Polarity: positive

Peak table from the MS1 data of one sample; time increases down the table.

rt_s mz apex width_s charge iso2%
342 141.961 5.2e1 35 - -
343 589.159 2.3e1 3 - -
343 405.125 2.1e1 4 - -
343 660.165 1.2e1 3 - -
344 773.261 3.2e1 6 - -
344 171.997 1.1e1 7 - -
345 112.017 2.1e1 7 - -
345 579.134 5.5e1 3 - -
345 207.160 2.4e1 3 - -
345 110.019 1.9e1 29 - -
346 285.174 1.5e1 4 - -
347 213.150 5.3e1 3 - -
348 115.967 2.0e1 12 - -
348 331.085 5.0e1 5 - -
349 330.075 2.5e1 4 - -
349 271.189 2.9e1 3 - -
349 158.006 1.3e1 5 - -
349 117.963 1.1e1 6 - -
349 159.968 1.1e1 7 - -
350 407.172 1.2e1 3 - -
351 759.211 4.7e1 3 1 -
351 102.032 1.1e1 5 - -
352 556.164 1.3e1 4 - -
352 184.987 1.2e1 4 - -
352 559.159 1.2e1 4 - -
353 227.029 2.4e1 4 - -
353 1209.387 1.8e1 6 - -
353 154.991 2.0e1 13 - -
354 115.969 1.4e1 7 - -
355 1548.194 1.8e1 5 - -
355 112.965 1.3e1 6 - -
356 186.958 3.2e1 6 - -
356 237.957 4.8e1 3 - -
356 139.037 4.5e1 4 - -
356 329.986 3.6e1 3 - -
356 689.209 2.9e1 3 - -
357 139.040 4.6e1 3 - -
357 311.128 2.0e1 3 - -
357 156.966 1.4e1 7 - -
358 158.001 1.6e1 8 - -
358 493.137 1.2e1 3 - -
359 331.105 1.1e1 5 - -
359 687.192 1.9e1 3 - -
359 182.978 1.4e1 4 - -
360 169.979 1.7e1 8 - -
360 159.967 1.4e1 4 - -
362 111.985 2.6e1 13 - -
363 112.960 1.1e1 7 - -
364 186.961 5.2e1 11 - -
364 631.174 1.7e1 4 - -
365 775.202 3.5e1 5 - -
365 353.091 2.4e1 7 - -
366 775.214 3.2e1 4 - -
366 353.085 2.7e1 4 - -
366 115.966 1.9e1 9 - -
366 659.199 4.1e1 5 - -
367 169.981 1.9e1 6 - -
367 527.155 2.4e1 4 - -
367 139.986 1.5e1 6 - -
368 671.199 3.4e1 3 - -
368 331.084 3.4e1 4 - -
368 761.198 2.4e1 4 - -
368 112.959 1.3e1 6 - -
368 114.968 1.2e1 10 - -
369 112.014 2.6e1 3 - -
369 711.196 2.2e1 4 - -
369 629.137 4.1e1 3 - -
371 111.522 1.1e1 13 - -
371 111.986 2.4e1 8 - -
373 478.144 1.4e1 4 - -
374 115.965 2.0e1 4 - -
374 558.162 1.5e1 5 - -
374 477.134 1.1e1 4 - -
375 169.980 1.9e1 8 - -
375 112.960 1.5e1 3 - -
376 158.006 1.5e1 15 - -
377 115.967 2.1e1 5 - -
377 171.990 1.5e1 5 - -
378 331.089 2.0e1 4 - -
379 112.017 2.7e1 20 - -
380 111.984 2.3e1 8 - -
380 161.136 2.3e1 4 - -
380 179.144 4.4e1 4 - -
380 431.140 3.1e1 4 - -
380 197.156 1.9e1 3 - -
381 100.508 1.5e1 25 - -
381 156.971 1.2e1 8 - -
382 683.350 1.3e1 4 - -
382 111.518 1.1e1 4 - -
383 669.186 4.2e1 4 - -
383 478.146 2.3e1 3 - -
384 169.977 2.2e1 4 - -
385 832.148 3.1e1 4 - -
385 112.015 2.7e1 7 - -
385 760.224 2.2e1 4 - -
385 605.297 2.1e1 2 - -
385 417.073 1.8e1 4 - -
386 778.236 4.2e1 6 - -
386 547.292 3.7e1 4 - -
386 779.235 3.5e1 4 - -
